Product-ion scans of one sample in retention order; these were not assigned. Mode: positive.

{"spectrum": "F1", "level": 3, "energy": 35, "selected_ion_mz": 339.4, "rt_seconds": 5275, "masses": [96.6, 107.0, 109.1, 121.1, 123.1, 135.2, 137.1, 145.2, 149.0, 151.2, 159.2, 163.2, 165.0, 170.8, 173.3, 175.9, 176.7, 191.2, 205.0, 219.3, 223.2, 229.1, 247.2, 263.3, 265.3, 302.0, 303.5, 321.4], "heights": [11, 27, 10, 6, 37, 29, 10, 12, 11, 14, 26, 19, 13, 18, 28, 12, 9, 12, 13, 31, 8, 7, 40, 31, 100, 16, 14, 33]}

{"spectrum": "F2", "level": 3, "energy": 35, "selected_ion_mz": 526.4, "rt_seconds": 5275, "masses": [180.9, 222.7, 235.2, 269.4, 480.9], "heights": [100, 6, 14, 5, 10]}

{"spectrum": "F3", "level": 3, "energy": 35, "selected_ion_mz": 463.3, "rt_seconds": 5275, "masses": [155.0, 266.2, 307.0, 309.4, 321.3, 407.6, 419.2, 420.1, 434.3, 445.5], "heights": [5, 4, 3, 16, 4, 3, 6, 100, 3, 9]}

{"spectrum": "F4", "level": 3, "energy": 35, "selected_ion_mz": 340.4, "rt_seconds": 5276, "masses": [97.8, 108.0, 108.9, 112.0, 122.0, 123.1, 136.4, 139.4, 143.0, 150.3, 151.1, 152.8, 163.2, 166.0, 167.3, 192.2, 246.4, 248.3, 262.3, 266.3, 279.4, 304.2, 321.9, 322.7], "heights": [21, 26, 27, 27, 81, 21, 28, 42, 22, 58, 12, 17, 100, 96, 12, 11, 45, 15, 15, 88, 20, 18, 15, 29]}

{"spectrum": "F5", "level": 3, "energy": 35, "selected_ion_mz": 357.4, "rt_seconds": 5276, "masses": [213.3, 234.8, 263.4, 326.7, 339.4], "heights": [9, 9, 12, 15, 100]}

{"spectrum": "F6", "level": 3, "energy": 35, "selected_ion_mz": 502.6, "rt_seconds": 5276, "masses": [143.2, 166.1, 181.0, 251.7, 443.4], "heights": [7, 12, 14, 9, 100]}

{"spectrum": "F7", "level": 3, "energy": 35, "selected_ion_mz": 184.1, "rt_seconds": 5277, "masses": [60.1, 86.0, 124.9, 166.2], "heights": [5, 100, 55, 7]}

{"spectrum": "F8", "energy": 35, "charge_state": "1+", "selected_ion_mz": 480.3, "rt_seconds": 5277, "masses": [339.3, 340.4, 420.3, 462.4, 463.3], "heights": [19, 49, 6, 49, 100]}

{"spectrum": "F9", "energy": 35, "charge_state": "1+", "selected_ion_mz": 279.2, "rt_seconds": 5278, "masses": [94.9, 121.1, 123.0, 135.1, 136.9, 151.1, 153.0, 161.0, 163.0, 165.2, 167.0, 173.2, 177.1, 179.2, 181.2, 183.0, 191.0, 195.2, 197.0, 204.6, 205.2, 209.1, 219.2, 221.2, 223.2, 234.9, 243.2, 261.3], "heights": [7, 6, 6, 5, 18, 12, 6, 9, 11, 11, 7, 11, 6, 8, 6, 7, 11, 12, 5, 6, 6, 23, 16, 8, 22, 4, 58, 100]}

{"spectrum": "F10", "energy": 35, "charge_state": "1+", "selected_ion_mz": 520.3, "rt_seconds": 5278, "masses": [184.1, 502.4], "heights": [24, 100]}

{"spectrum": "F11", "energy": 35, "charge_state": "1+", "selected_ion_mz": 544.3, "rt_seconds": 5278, "masses": [184.0, 333.3, 525.9, 526.5], "heights": [25, 4, 5, 100]}

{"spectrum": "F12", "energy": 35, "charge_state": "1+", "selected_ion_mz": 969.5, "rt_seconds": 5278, "masses": [405.3, 645.3, 730.3, 871.1, 952.0], "heights": [19, 100, 20, 31, 31]}

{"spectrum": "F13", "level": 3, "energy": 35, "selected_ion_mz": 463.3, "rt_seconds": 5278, "masses": [247.1, 251.3, 266.4, 270.2, 271.7, 294.0, 309.4, 349.1, 376.9, 389.4, 410.2, 419.6, 420.3, 445.7], "heights": [3, 4, 11, 4, 4, 11, 9, 3, 4, 14, 19, 19, 100, 13]}

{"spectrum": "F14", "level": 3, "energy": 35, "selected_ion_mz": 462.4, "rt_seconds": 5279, "masses": [208.8, 265.3, 291.3, 419.6, 444.4], "heights": [44, 100, 100, 85, 27]}

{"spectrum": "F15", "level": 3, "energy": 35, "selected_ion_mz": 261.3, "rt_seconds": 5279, "masses": [95.1, 120.9, 125.0, 131.0, 135.0, 141.0, 149.1, 151.2, 160.9, 172.8, 181.4, 187.0, 191.1, 201.1, 233.4, 243.2], "heights": [4, 2, 7, 6, 4, 3, 3, 2, 14, 4, 3, 3, 4, 5, 3, 100]}

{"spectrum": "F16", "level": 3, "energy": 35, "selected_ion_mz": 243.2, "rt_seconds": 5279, "masses": [81.1, 94.6, 118.8, 121.0, 123.2, 131.0, 132.9, 135.2, 144.9, 147.1, 149.2, 151.4, 159.2, 161.0, 163.3, 173.2, 175.1, 177.2, 187.3, 189.0, 201.1, 215.1], "heights": [8, 6, 12, 12, 4, 10, 6, 14, 34, 30, 2, 6, 30, 34, 9, 100, 3, 5, 67, 3, 29, 52]}

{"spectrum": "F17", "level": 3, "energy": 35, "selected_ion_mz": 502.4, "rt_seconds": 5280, "masses": [162.9, 166.3, 180.9, 307.4, 319.3, 443.3, 484.3], "heights": [2, 3, 2, 4, 5, 100, 5]}

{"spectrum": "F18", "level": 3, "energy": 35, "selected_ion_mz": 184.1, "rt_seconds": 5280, "masses": [86.1, 124.8], "heights": [100, 74]}

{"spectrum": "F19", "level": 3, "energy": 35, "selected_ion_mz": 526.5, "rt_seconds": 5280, "masses": [163.0, 354.5, 467.5, 508.4], "heights": [51, 100, 66, 91]}

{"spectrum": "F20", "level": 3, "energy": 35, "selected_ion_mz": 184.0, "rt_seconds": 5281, "masses": [85.9, 125.0], "heights": [52, 100]}

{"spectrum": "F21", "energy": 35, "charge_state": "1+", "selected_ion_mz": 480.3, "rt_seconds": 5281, "masses": [339.3, 340.5, 419.2, 420.2, 462.4, 463.3], "heights": [28, 47, 4, 8, 53, 100]}

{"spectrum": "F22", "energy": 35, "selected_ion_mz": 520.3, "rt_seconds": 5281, "masses": [184.0, 502.5], "heights": [26, 100]}

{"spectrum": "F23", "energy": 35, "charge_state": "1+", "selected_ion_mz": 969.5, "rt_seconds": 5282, "masses": [333.6, 581.5, 637.6, 807.5, 823.4, 837.8, 850.5, 908.3], "heights": [32, 33, 46, 6, 100, 8, 34, 57]}

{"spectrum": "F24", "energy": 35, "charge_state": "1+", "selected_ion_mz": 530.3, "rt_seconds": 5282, "masses": [172.9, 193.3, 315.2, 389.4, 459.4, 469.4, 512.2, 512.8], "heights": [2, 2, 2, 52, 2, 2, 100, 2]}

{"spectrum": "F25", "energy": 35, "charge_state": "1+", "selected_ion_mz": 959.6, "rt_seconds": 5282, "masses": [263.6, 339.4, 383.0, 426.4, 462.0, 480.4, 485.1, 719.4, 735.7, 773.5, 839.7, 840.3, 899.6, 943.5], "heights": [8, 10, 8, 12, 16, 100, 4, 43, 7, 3, 2, 4, 6, 9]}

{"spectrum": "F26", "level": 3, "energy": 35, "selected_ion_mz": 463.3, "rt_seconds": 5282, "masses": [149.5, 266.3, 276.4, 292.4, 309.4, 340.5, 420.0, 440.6, 445.4, 448.0], "heights": [12, 19, 9, 6, 50, 4, 100, 5, 6, 5]}

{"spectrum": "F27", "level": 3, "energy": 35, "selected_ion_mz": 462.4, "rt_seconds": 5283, "masses": [206.2, 265.4, 308.4, 309.5, 335.1, 339.4, 365.6, 419.2, 444.6, 447.5], "heights": [3, 30, 5, 2, 4, 4, 4, 100, 4, 3]}

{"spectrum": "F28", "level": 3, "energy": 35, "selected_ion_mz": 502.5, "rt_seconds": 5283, "masses": [181.0, 292.2, 307.5, 443.3], "heights": [3, 3, 2, 100]}

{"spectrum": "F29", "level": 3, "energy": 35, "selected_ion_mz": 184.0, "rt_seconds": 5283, "masses": [72.2, 86.0, 125.0], "heights": [10, 100, 84]}

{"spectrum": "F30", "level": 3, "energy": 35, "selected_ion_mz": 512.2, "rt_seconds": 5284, "masses": [131.8, 163.0, 177.0, 187.0, 201.3, 203.2, 238.3, 251.5, 287.2, 297.3, 331.0, 340.6, 345.0, 358.4, 401.5, 438.5, 467.7, 469.3, 494.2], "heights": [33, 100, 23, 32, 31, 41, 20, 77, 8, 35, 10, 41, 12, 68, 12, 45, 7, 97, 16]}

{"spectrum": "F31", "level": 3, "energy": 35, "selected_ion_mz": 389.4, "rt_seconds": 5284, "masses": [135.2, 145.0, 149.0, 157.1, 158.8, 173.1, 187.0, 189.2, 199.2, 214.9, 229.2, 249.1, 285.3, 297.3, 314.0, 327.5, 371.4], "heights": [12, 21, 25, 3, 14, 6, 14, 15, 30, 5, 2, 5, 11, 100, 12, 36, 7]}

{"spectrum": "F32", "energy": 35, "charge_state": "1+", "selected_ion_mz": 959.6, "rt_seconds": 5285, "masses": [339.3, 443.1, 462.3, 480.3, 485.1, 557.2, 583.1, 693.4, 749.5, 846.3, 899.5, 900.6, 940.6, 941.2], "heights": [18, 6, 22, 100, 6, 2, 3, 9, 5, 5, 24, 2, 5, 9]}

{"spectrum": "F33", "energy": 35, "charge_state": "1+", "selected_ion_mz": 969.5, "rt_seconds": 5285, "masses": [417.3, 463.4, 821.7, 910.5, 912.4, 926.1, 969.5], "heights": [12, 100, 71, 11, 95, 29, 60]}

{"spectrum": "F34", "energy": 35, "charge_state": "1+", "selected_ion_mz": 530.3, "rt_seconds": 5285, "masses": [297.5, 315.5, 389.4, 469.4, 512.3], "heights": [2, 2, 76, 4, 100]}

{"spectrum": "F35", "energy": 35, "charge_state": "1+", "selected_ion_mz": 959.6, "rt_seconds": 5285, "masses": [318.7, 339.3, 340.2, 462.7, 480.3, 481.3, 571.5, 900.8, 936.8, 943.0], "heights": [17, 23, 15, 33, 18, 52, 16, 100, 57, 8]}

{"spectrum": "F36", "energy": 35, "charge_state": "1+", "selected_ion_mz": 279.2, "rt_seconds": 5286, "masses": [94.9, 109.0, 123.1, 131.3, 137.0, 147.0, 149.1, 151.0, 161.0, 165.1, 167.0, 169.0, 173.2, 177.1, 179.0, 181.1, 191.1, 193.2, 195.1, 205.0, 209.1, 219.1, 223.2, 235.0, 237.4, 243.2, 251.3, 261.3], "heights": [8, 11, 22, 7, 35, 10, 8, 15, 17, 19, 13, 9, 8, 12, 24, 13, 7, 7, 15, 22, 45, 19, 27, 19, 7, 56, 11, 100]}

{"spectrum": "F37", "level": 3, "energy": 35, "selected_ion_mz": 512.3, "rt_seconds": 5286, "masses": [161.1, 177.1, 189.2, 191.2, 198.0, 297.3, 315.3, 358.4, 387.3, 469.4], "heights": [9, 34, 11, 24, 11, 22, 16, 14, 28, 100]}

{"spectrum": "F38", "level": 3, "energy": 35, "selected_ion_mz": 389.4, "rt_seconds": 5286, "masses": [131.0, 135.1, 145.2, 159.2, 162.2, 169.1, 175.3, 187.2, 189.2, 199.0, 215.4, 217.2, 291.3, 297.3, 308.9, 315.5], "heights": [29, 42, 100, 47, 14, 13, 12, 24, 24, 66, 19, 11, 26, 59, 42, 29]}

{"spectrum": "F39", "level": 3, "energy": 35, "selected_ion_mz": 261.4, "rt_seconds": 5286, "masses": [106.7, 112.7, 135.3, 139.1, 147.0, 149.1, 161.3, 177.1, 187.4, 189.2, 201.2, 205.2, 216.9, 243.2], "heights": [2, 2, 14, 3, 3, 3, 4, 5, 8, 3, 5, 4, 4, 100]}

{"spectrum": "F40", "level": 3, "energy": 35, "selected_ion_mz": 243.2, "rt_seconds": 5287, "masses": [79.0, 90.7, 108.9, 117.0, 119.1, 121.1, 131.1, 135.3, 145.1, 147.1, 149.0, 159.2, 161.2, 172.0, 173.2, 175.4, 184.9, 187.1, 201.1, 215.1, 227.5], "heights": [18, 21, 30, 10, 20, 5, 56, 32, 14, 22, 13, 35, 17, 14, 47, 19, 5, 100, 24, 38, 18]}

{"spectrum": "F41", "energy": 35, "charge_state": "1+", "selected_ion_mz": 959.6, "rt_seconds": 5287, "masses": [339.4, 462.4, 479.6, 480.3, 501.4, 542.2, 837.0, 899.7, 929.2, 941.2], "heights": [11, 12, 22, 100, 3, 3, 4, 14, 2, 15]}

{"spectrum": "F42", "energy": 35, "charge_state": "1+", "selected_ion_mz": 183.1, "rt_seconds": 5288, "masses": [129.0, 146.9, 164.9], "heights": [11, 52, 100]}

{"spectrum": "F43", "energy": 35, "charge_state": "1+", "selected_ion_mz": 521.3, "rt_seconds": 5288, "masses": [184.0, 502.4, 503.4], "heights": [33, 100, 91]}

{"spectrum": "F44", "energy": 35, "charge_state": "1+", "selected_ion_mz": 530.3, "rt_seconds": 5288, "masses": [201.0, 275.3, 315.4, 389.4, 469.4, 486.9, 512.3], "heights": [4, 2, 5, 56, 5, 4, 100]}

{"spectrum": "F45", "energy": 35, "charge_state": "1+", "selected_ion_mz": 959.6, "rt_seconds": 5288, "masses": [316.8, 339.0, 340.6, 421.4, 462.5, 463.2, 480.3, 481.2, 497.6, 523.4, 530.1, 813.7, 899.3, 900.6, 942.5], "heights": [9, 7, 14, 8, 29, 12, 100, 44, 11, 11, 3, 5, 5, 14, 5]}

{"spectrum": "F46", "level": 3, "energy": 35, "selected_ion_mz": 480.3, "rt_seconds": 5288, "masses": [339.3, 462.2], "heights": [42, 100]}

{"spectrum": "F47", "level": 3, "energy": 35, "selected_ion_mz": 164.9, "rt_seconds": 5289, "masses": [86.7, 129.0, 146.9], "heights": [2, 25, 100]}

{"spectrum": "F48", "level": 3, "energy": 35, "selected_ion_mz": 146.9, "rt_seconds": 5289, "masses": [68.9, 80.8, 100.8, 110.8, 129.1], "heights": [100, 13, 18, 7, 10]}

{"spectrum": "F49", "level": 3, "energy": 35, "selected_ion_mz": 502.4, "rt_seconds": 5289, "masses": [163.1, 177.0, 181.0, 307.3, 443.3, 444.3, 475.5], "heights": [3, 2, 3, 6, 100, 37, 2]}

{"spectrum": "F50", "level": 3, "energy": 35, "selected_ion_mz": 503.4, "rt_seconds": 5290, "masses": [365.1, 443.3, 444.4], "heights": [6, 11, 100]}

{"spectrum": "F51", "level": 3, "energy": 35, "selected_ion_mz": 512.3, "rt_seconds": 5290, "masses": [173.2, 203.3, 213.3, 297.2, 315.3, 358.4, 359.0, 373.1, 385.3, 387.0, 389.5, 469.3, 494.3], "heights": [2, 3, 8, 10, 15, 13, 5, 8, 5, 3, 3, 100, 5]}

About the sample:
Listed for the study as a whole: food metagenome, blank sample
Instrument: LTQ-FT (Thermo Fisher Scientific)
Sample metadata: food: Pork hum; organism: food metagenome
Study: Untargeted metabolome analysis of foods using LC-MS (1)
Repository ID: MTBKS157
